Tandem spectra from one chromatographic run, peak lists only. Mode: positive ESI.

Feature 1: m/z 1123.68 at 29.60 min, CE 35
strong (>30%): 1065.61
medium (5-30%): 994.60 1105.65
weak (<5%): 863.51 1037.63 1066.75 1095.68

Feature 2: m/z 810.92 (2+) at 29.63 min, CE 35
strong (>30%): 680.05 736.60
medium (5-30%): 666.12 722.68 737.46 788.09 1065.49 1164.53 1165.54 1221.58

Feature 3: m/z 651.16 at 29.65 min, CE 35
strong (>30%): 427.21 597.10 615.08 633.07
medium (5-30%): 409.19 445.13 513.15 561.10 567.17 585.20

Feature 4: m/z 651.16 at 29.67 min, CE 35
strong (>30%): 427.11 597.11 615.05 633.11
medium (5-30%): 409.17 445.06 513.17 561.11 567.14 585.21

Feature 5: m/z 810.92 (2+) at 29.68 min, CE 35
strong (>30%): 736.58
medium (5-30%): 679.81 680.48 722.64 737.48 788.09 793.20 1065.48 1164.53 1165.57

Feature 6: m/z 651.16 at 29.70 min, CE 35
strong (>30%): 427.15 597.12 615.07 633.10
medium (5-30%): 409.14 445.08 513.22 561.10 567.10 585.12

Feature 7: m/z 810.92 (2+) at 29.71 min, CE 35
strong (>30%): 680.09 736.38 737.00
medium (5-30%): 665.89 722.38 788.12 793.14 1065.50 1164.54 1165.58

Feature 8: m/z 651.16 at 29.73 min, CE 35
strong (>30%): 427.15 597.11 615.09 633.09
medium (5-30%): 409.13 445.05 513.20 561.18 567.18 585.10

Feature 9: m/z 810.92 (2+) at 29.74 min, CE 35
strong (>30%): 680.07 736.59
medium (5-30%): 666.06 722.65 737.49 788.18 1065.53 1164.55 1165.56 1221.56

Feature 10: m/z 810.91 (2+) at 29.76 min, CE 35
strong (>30%): 680.04 736.61
medium (5-30%): 666.05 722.39 737.47 788.06 793.56 1065.53 1164.48 1165.54

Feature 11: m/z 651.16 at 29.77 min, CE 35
strong (>30%): 427.11 597.09 615.10 633.09
medium (5-30%): 409.20 445.07 513.09 561.10 567.15 585.11

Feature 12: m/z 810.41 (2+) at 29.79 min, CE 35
strong (>30%): 680.08 736.60
medium (5-30%): 666.06 722.66 737.52 787.91 788.54 793.57 1164.51 1165.56

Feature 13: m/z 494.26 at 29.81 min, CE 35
strong (>30%): 211.25 423.21 441.14 459.06 476.07
medium (5-30%): 193.23 283.15 440.47 458.19 476.74

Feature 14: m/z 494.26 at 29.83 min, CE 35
strong (>30%): 211.21 423.24 440.94 459.07 476.22
medium (5-30%): 177.22 193.17 210.54 413.30 458.47

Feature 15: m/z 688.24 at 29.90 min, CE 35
strong (>30%): 285.13 303.18 327.10 351.12 455.01 473.00 509.01
medium (5-30%): 369.17 437.20 491.03

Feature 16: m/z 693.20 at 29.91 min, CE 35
strong (>30%): 649.25
medium (5-30%): 445.16 487.26 531.18
weak (<5%): 607.20

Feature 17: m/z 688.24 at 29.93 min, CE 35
strong (>30%): 285.10 303.12 327.18 351.13 455.06 473.00 508.93
medium (5-30%): 369.15 437.19 491.02

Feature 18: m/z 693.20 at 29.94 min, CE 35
strong (>30%): 649.24
medium (5-30%): 445.18 487.18 531.16
weak (<5%): 607.26

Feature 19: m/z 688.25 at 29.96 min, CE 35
strong (>30%): 285.15 303.12 327.14 351.12 455.03 472.99 508.95
medium (5-30%): 369.15 437.11 491.04

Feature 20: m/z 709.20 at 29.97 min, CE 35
strong (>30%): 427.13 655.14 673.10 691.10
medium (5-30%): 409.20 571.14 619.11 625.14 643.14 665.04

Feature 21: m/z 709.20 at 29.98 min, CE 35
strong (>30%): 427.14 655.10 673.13 691.10
medium (5-30%): 409.11 571.16 619.09 625.20 643.11 665.07

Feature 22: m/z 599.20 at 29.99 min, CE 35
strong (>30%): 563.11 581.01
medium (5-30%): 436.20 437.26 461.20 478.99 485.17 515.00 527.18 545.13

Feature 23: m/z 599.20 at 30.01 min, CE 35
strong (>30%): 563.09 581.01
medium (5-30%): 461.17 479.00 485.20 514.93 527.07 545.21
weak (<5%): 431.18 436.21

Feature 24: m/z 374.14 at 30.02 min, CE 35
strong (>30%): 321.11 338.94
medium (5-30%): 127.01 217.00 230.98 234.95 248.24 249.14 303.03 320.39

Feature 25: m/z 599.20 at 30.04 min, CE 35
strong (>30%): 563.07 581.02
medium (5-30%): 461.18 478.98 485.11 514.99 527.14 545.09
weak (<5%): 419.09 431.09

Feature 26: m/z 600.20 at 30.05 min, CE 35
strong (>30%): 564.08 582.09
medium (5-30%): 461.01 462.07 480.10 486.07 528.16 546.12 563.07 581.17

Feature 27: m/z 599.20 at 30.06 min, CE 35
strong (>30%): 563.13 581.02
medium (5-30%): 461.16 479.10 485.14 527.14 545.15
weak (<5%): 431.23 515.20

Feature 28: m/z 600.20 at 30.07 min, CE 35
strong (>30%): 563.15 564.11 581.05 582.03
medium (5-30%): 461.06 462.15 479.96 486.23 528.15 546.19

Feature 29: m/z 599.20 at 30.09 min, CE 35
strong (>30%): 563.10 581.03
medium (5-30%): 461.07 478.99 485.19 514.99 527.08 545.16
weak (<5%): 431.19

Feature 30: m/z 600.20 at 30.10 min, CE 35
strong (>30%): 564.10 582.02
medium (5-30%): 461.07 462.06 480.09 486.06 528.23 546.17 563.09 581.08

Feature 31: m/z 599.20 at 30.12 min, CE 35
strong (>30%): 563.09 581.03
medium (5-30%): 461.10 478.95 485.18 527.17 545.17
weak (<5%): 431.10 515.06

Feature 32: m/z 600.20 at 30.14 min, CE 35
strong (>30%): 564.07 581.98
medium (5-30%): 462.19 479.24 480.15 486.08 516.05 528.24 546.09 590.65

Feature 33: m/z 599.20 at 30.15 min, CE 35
strong (>30%): 563.09 581.02
medium (5-30%): 461.18 479.03 485.16 515.10 527.01 545.11
weak (<5%): 431.20

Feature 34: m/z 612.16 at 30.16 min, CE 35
strong (>30%): 303.09 304.09 466.04
medium (5-30%): 398.29 399.26 448.16 449.28 450.30 465.08 579.28

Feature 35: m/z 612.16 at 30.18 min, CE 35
strong (>30%): 303.08 304.08
medium (5-30%): 449.19 450.17 465.08 466.15
weak (<5%): 398.23 399.24 447.15 448.23

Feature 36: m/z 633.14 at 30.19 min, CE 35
strong (>30%): 331.12
medium (5-30%): 487.13
weak (<5%): 325.05 605.17

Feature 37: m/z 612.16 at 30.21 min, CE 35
strong (>30%): 303.13 304.11
medium (5-30%): 449.17 450.17 465.00 466.11
weak (<5%): 398.20 399.24 447.02 448.17

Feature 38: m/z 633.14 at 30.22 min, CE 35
strong (>30%): 331.15
medium (5-30%): 487.17
weak (<5%): 325.08 605.24

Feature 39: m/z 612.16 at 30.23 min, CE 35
strong (>30%): 303.08 304.12
medium (5-30%): 465.05 466.10
weak (<5%): 399.26 447.04 448.27 449.33 450.15

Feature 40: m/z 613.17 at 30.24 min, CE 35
strong (>30%): 303.09 304.12 305.10 467.12
medium (5-30%): 450.56 465.05 466.20
weak (<5%): 449.20 451.37

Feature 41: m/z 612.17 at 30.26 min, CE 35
strong (>30%): 303.08 304.08
medium (5-30%): 465.02 466.14
weak (<5%): 399.23 447.06 448.21 449.27 450.10

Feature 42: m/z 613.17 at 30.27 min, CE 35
strong (>30%): 303.07 304.09 305.15 467.15
medium (5-30%): 449.20 451.14 465.08 466.20
weak (<5%): 448.11 450.19

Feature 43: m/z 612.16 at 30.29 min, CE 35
strong (>30%): 303.06 304.07
medium (5-30%): 465.04 466.15
weak (<5%): 345.15 447.08 448.11 449.07 450.16

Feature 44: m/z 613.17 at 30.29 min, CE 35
strong (>30%): 303.13 304.11 305.09 467.07
medium (5-30%): 451.06 465.03 466.11
weak (<5%): 449.14 450.18

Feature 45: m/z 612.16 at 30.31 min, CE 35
strong (>30%): 303.13 304.11
medium (5-30%): 450.12 465.04 466.09
weak (<5%): 399.25 447.06 448.14 449.17

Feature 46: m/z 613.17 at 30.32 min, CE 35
strong (>30%): 303.09 304.10 305.09 467.07
medium (5-30%): 451.04 465.06 466.14
weak (<5%): 449.21 450.10

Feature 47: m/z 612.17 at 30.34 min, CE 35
strong (>30%): 303.13 304.10
medium (5-30%): 465.07 466.15
weak (<5%): 399.28 449.13 450.13

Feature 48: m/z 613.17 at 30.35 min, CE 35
strong (>30%): 303.09 304.14 305.20 467.12
medium (5-30%): 465.05 466.14
weak (<5%): 449.16 450.25 451.24

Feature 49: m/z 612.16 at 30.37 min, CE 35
strong (>30%): 303.08 304.09
medium (5-30%): 465.05 466.13
weak (<5%): 399.29 448.10 449.15 450.22

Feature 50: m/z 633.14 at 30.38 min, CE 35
strong (>30%): 331.18
medium (5-30%): 487.10 605.28
weak (<5%): 325.02 615.24

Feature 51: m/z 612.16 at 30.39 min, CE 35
strong (>30%): 303.05 304.07
medium (5-30%): 465.04 466.04
weak (<5%): 399.27 447.06 448.21 449.19 450.21

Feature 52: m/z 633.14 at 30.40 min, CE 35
strong (>30%): 331.11
medium (5-30%): 325.09 487.16
weak (<5%): 605.21 615.16

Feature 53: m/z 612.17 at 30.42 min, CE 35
strong (>30%): 303.12 304.12
medium (5-30%): 399.28 449.28 450.29 465.04 466.05
weak (<5%): 398.27 448.19 579.26

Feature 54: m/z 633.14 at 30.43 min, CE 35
strong (>30%): 331.13
medium (5-30%): 324.99 487.13 605.20
weak (<5%): 615.24

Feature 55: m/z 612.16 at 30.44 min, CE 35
strong (>30%): 303.10 304.09
medium (5-30%): 399.25 449.30 450.21 465.06 466.14
weak (<5%): 398.27 448.18 579.29

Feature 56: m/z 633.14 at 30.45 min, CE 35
strong (>30%): 331.15
medium (5-30%): 325.10 487.09 605.22
weak (<5%): 615.22

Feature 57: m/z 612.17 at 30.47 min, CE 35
strong (>30%): 303.12 304.13
medium (5-30%): 399.29 449.24 450.27 465.03 466.11
weak (<5%): 398.24 448.15 579.39

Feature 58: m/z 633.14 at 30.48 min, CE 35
strong (>30%): 331.13
medium (5-30%): 325.07 487.12
weak (<5%): 605.25 615.14

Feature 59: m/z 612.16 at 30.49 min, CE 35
strong (>30%): 303.09 304.10
medium (5-30%): 397.23 398.28 399.27 449.24 450.20 465.05 466.08 579.28

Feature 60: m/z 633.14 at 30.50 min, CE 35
strong (>30%): 331.12
medium (5-30%): 325.15 487.14
weak (<5%): 605.19 615.16

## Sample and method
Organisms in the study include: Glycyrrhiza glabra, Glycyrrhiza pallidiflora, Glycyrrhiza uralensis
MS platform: LTQ-FT (Thermo Fisher Scientific)
Sample: isolate: KDRI2022_SE34_GG0001; organism: Glycyrrhiza glabra; tissue: leaf
Dataset: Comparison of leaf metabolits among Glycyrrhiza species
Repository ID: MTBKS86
